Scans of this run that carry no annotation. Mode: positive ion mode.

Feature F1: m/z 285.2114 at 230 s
121.028 46
121.059 34
182.080 55
191.915 38
192.793 22
205.132 100
206.131 49
231.813 5
245.079 24
252.983 26

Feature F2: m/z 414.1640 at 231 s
117.044 13
117.074 15
127.008 13
129.069 15
131.081 12
133.096 17
144.080 17
145.088 17
146.098 16
147.103 27
148.116 17
158.093 16
158.956 14
159.966 15
160.111 41
161.106 13
178.113 13
184.944 14
205.123 15
232.140 13
233.106 13
242.122 17
298.100 13
313.922 17
385.960 14
396.253 100
397.257 34
398.257 13

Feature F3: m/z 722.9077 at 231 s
103.040 33
140.046 31
141.053 16
156.975 26
177.224 4
268.967 24
286.050 15
308.001 33
340.779 39
346.908 37
359.864 8
373.036 100
374.036 10
408.206 41
425.019 21
427.019 41
427.994 37
436.240 24
518.876 32
551.955 23
616.917 40
674.981 18

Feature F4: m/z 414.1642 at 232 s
115.061 15
116.060 13
129.069 20
130.069 14
136.082 16
142.900 13
144.077 12
145.085 23
145.182 13
146.113 16
147.105 32
148.112 29
158.117 13
160.109 100
161.111 26
162.128 15
171.117 13
195.021 13
198.096 13
205.130 20
208.918 13
236.041 17
237.155 15
242.841 13
281.189 12
352.872 13
396.254 95
397.261 46

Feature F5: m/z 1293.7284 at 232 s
182.809 8
232.149 11
264.942 7
294.691 6
353.953 9
373.033 100
374.041 21
374.123 6
375.034 21
377.313 10
383.317 6
393.049 6
416.036 12
517.059 10
615.065 6
751.186 10
774.049 6
814.747 6
815.838 7
816.731 9
828.341 6
832.935 6
847.542 7
939.344 6
970.487 7
1043.412 7
1174.774 9
1242.912 6

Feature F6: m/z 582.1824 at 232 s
99.948 90
124.077 30
133.085 82
133.982 62
153.016 30
160.120 72
164.915 47
180.959 37
187.031 80
240.918 65
304.060 72
304.137 73
306.888 62
329.951 65
371.912 62
373.046 43
408.367 100
428.295 50
472.742 47
480.502 80
496.097 50
508.586 47
513.761 38
515.951 53
536.956 72
545.954 42
561.332 40
579.321 73

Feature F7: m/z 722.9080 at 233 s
147.947 30
228.997 15
241.923 27
258.954 15
279.134 18
320.889 19
340.022 17
365.907 12
370.015 22
373.027 100
373.915 27
374.034 30
375.016 12
375.872 26
376.903 19
380.109 16
387.200 22
400.996 12
406.407 20
417.076 16
458.971 26
459.995 22
471.022 15
475.998 19
494.042 19
539.047 18
577.062 22
688.006 12

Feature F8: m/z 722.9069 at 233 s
129.102 10
259.018 7
277.279 7
307.126 10
309.309 10
318.164 12
319.081 6
346.090 9
364.990 13
373.035 100
374.040 27
375.035 9
376.050 11
376.146 9
379.113 7
436.248 8
474.471 14
642.572 7
655.501 7
721.367 13

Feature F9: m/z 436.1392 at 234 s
148.107 60
155.004 87
171.036 87
189.111 90
220.953 62
231.011 35
234.960 48
241.042 69
245.004 75
255.045 79
256.060 13
261.040 75
262.963 77
275.855 100
284.863 44
301.010 65
349.024 38
349.177 79
356.884 81
358.996 62
397.981 10

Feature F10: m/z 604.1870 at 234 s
131.075 60
145.023 51
237.962 52
244.951 37
251.186 60
255.060 100
256.095 50
298.973 37
305.836 41
306.184 17
306.233 22
339.905 45
346.964 45
366.818 45
366.951 41
373.038 50
388.007 46
389.392 22
389.868 22
396.018 22
406.005 46
409.015 29
427.418 20
454.993 52
464.990 49
579.800 44
580.649 41
601.439 26

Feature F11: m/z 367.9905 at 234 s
131.054 32
143.188 23
149.005 35
155.073 24
159.039 32
160.082 44
174.005 32
175.018 37
175.041 40
175.144 27
177.006 32
179.000 34
187.039 26
191.009 43
201.031 31
211.781 30
216.995 100
217.030 38
231.008 95
231.083 34
235.030 32
235.134 29
235.989 31
239.016 24
245.026 29
247.168 42
282.914 24
285.021 38

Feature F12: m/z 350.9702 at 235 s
105.033 15
121.009 21
131.047 15
133.007 13
140.989 13
147.023 19
149.004 79
150.006 17
159.041 85
160.046 16
161.002 21
171.024 14
177.000 88
188.998 67
199.022 16
203.016 50
204.021 13
205.033 14
212.051 16
213.051 15
216.996 100
217.994 14
219.019 18
227.014 45
231.009 48
243.013 13
245.021 15
285.018 15

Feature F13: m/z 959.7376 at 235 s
277.136 27
324.963 43
373.039 100
374.026 34
384.889 32
396.042 53
406.980 40
444.182 36
474.206 28
476.123 49
479.870 19
487.776 25
527.936 36
537.929 29
550.922 30
581.076 37
584.925 34
600.990 29
625.448 45
660.785 44
685.168 46
750.847 34
759.955 42
790.950 23
825.984 38
860.734 22
861.680 18
863.106 17

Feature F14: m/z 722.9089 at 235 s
107.147 6
259.024 11
265.080 6
274.030 10
280.973 10
291.087 9
330.786 8
352.752 9
355.036 9
358.167 6
365.108 10
372.696 12
373.035 100
373.099 9
374.046 9
375.040 5
376.030 8
393.981 6
412.936 7
437.246 6
446.147 9
483.150 6
529.542 6
536.992 6
561.926 7
586.909 7
604.018 9
701.982 10

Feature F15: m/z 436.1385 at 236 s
103.902 64
126.036 79
130.974 91
136.022 74
136.075 66
147.039 50
161.136 76
183.032 57
191.103 66
197.771 72
207.070 86
214.912 57
214.997 76
227.020 81
246.127 53
255.063 84
265.091 64
268.863 64
282.998 91
304.973 62
314.857 43
322.992 60
347.005 100
365.135 53
375.186 62
415.034 72
418.259 59
433.219 66

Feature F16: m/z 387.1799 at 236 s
121.096 4
130.142 4
133.103 4
156.141 4
178.120 30
196.130 4
205.019 5
205.130 100
206.135 15
213.767 4
219.013 4

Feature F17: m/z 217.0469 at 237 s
116.051 22
117.058 55
118.065 48
130.063 53
131.069 76
142.067 28
143.067 31
145.074 39
147.067 58
150.051 24
155.058 25
155.959 23
156.070 51
157.061 26
159.066 45
160.075 76
161.078 25
162.090 87
164.093 24
172.070 43
173.069 62
174.076 70
174.090 42
188.065 33
189.102 100
197.995 25
199.053 24
200.065 25

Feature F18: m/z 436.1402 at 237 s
137.024 38
144.992 46
160.107 35
162.085 31
175.930 34
178.125 42
180.093 32
188.075 57
189.104 100
190.103 76
190.968 33
217.100 34
218.100 89
255.058 38
259.101 39
263.160 39
267.123 39
273.050 35
274.881 50
284.138 39
299.001 48
302.154 30
312.007 50
324.052 32
361.077 32
384.971 33
397.057 30
426.016 30

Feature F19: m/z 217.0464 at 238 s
102.047 39
115.054 29
117.059 22
118.066 37
129.057 27
130.066 87
131.073 30
132.046 61
142.071 21
145.057 38
145.074 90
146.058 35
146.081 45
147.069 58
155.061 26
156.067 29
157.053 29
158.084 44
159.067 40
160.076 95
162.090 100
172.076 54
173.070 41
174.081 30
175.083 39
188.070 22
188.094 36
189.102 62

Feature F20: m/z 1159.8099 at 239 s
128.951 27
237.106 34
239.074 42
240.073 36
255.061 33
330.146 31
394.329 29
396.042 32
424.994 30
431.187 31
462.872 30
475.095 31
486.972 27
506.905 32
514.962 36
522.295 30
565.101 34
682.432 27
706.123 37
725.821 35
770.045 40
781.843 31
791.679 31
922.947 30
943.991 100
944.995 73
946.017 28
949.013 34

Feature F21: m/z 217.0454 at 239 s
115.053 30
116.050 28
117.056 42
118.066 25
119.072 25
130.065 84
131.073 43
132.044 36
143.071 28
144.047 28
145.057 25
145.075 100
146.059 58
146.081 62
147.068 51
155.060 26
156.066 37
157.053 40
157.077 25
158.084 36
159.066 63
160.075 49
162.089 78
173.070 46
174.078 71
188.092 55
189.101 75
200.072 24

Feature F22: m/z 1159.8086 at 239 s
173.127 18
219.060 25
238.064 38
239.085 32
240.069 18
255.058 25
265.856 27
267.087 17
354.167 17
457.012 17
462.187 16
507.155 23
519.991 18
587.189 18
601.922 21
616.195 18
633.022 21
665.973 17
669.197 18
721.137 17
791.930 17
810.950 19
918.949 18
921.007 20
943.978 100
953.032 17
1007.886 22
1014.683 19

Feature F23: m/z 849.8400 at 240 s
255.068 18
269.088 28
271.136 17
325.052 18
346.997 24
370.065 26
386.883 20
409.023 19
434.321 23
436.247 100
437.248 84
438.237 24
439.250 19
443.021 26
472.885 19
488.114 24
523.114 18
539.939 18
547.061 25
547.145 20
556.203 24
567.128 20
633.052 17
675.985 51
730.289 27
807.987 38
808.998 27
815.162 22

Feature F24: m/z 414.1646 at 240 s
101.960 6
117.074 6
119.086 5
128.061 5
129.070 7
131.969 5
132.078 8
144.050 6
144.079 26
145.090 16
146.094 16
147.106 57
148.109 11
158.096 21
160.113 63
161.113 15
175.147 6
178.119 12
195.116 5
235.030 6
238.143 5
268.084 6
269.101 6
343.193 6
366.243 5
396.255 100
397.257 22
398.262 10

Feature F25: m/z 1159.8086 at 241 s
133.978 50
135.002 58
153.109 52
170.020 37
204.057 41
239.076 34
240.070 36
476.050 30
489.166 30
520.169 32
580.055 46
588.763 38
636.804 37
673.550 39
704.353 33
709.205 37
733.073 42
752.086 30
753.293 45
777.930 44
798.042 30
839.485 39
863.113 42
868.019 34
878.464 34
943.982 100
944.996 41
986.062 31

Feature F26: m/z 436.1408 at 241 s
118.047 15
148.110 76
152.962 43
174.092 31
175.091 19
178.120 41
183.033 36
189.107 39
190.103 27
190.136 8
190.839 11
195.058 50
199.949 30
217.095 100
218.090 24
229.085 34
230.050 52
288.167 41
289.036 38
313.207 21
319.152 37
332.969 36
415.034 11
418.227 36

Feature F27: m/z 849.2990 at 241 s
271.916 29
289.138 31
313.027 33
335.039 34
340.878 29
357.080 26
375.059 26
376.019 28
406.319 26
419.005 31
436.247 100
437.248 86
510.946 29
555.158 29
563.995 26
591.132 26
591.277 38
598.120 29
633.143 27
644.086 29
657.087 27
663.607 31
693.981 31
765.006 27
776.715 34
807.989 83
809.029 48
810.023 28

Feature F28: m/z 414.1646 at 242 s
107.083 6
129.067 10
130.065 8
130.117 5
131.084 7
132.077 5
144.084 8
144.987 6
145.059 5
145.091 14
146.097 16
147.102 16
147.933 6
148.112 6
158.012 6
158.096 14
160.111 33
161.115 23
162.125 5
178.126 6
237.109 6
256.143 5
278.171 5
280.036 5
306.205 7
336.059 5
396.253 100
397.257 41

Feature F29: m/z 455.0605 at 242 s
126.054 34
144.014 36
152.944 43
189.850 21
217.091 32
223.067 49
229.121 27
231.934 51
233.279 12
239.077 100
250.023 44
252.911 48
255.052 33
257.084 54
257.154 41
258.090 35
273.047 35
287.013 43
287.057 26
307.094 37
316.937 29
417.064 33
442.033 46
442.518 19

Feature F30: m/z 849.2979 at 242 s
98.893 30
122.994 25
155.086 23
189.092 29
199.941 23
255.062 40
264.981 25
267.104 31
269.997 22
271.139 40
279.906 24
289.134 22
316.863 24
325.882 40
331.098 22
347.146 29
354.066 22
414.260 25
419.001 29
436.248 100
437.253 57
482.123 22
484.888 26
544.955 26
566.958 22
574.083 30
677.999 26
808.002 64

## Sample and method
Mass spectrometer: maXis
This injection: run type: standard; method: Bruker maXis qTOF, C18, positive ESI, data-dependent MS/MS; material: BREVICARINE; extract: methanol
Project: Pretwick Phytochemical Library (NIH)
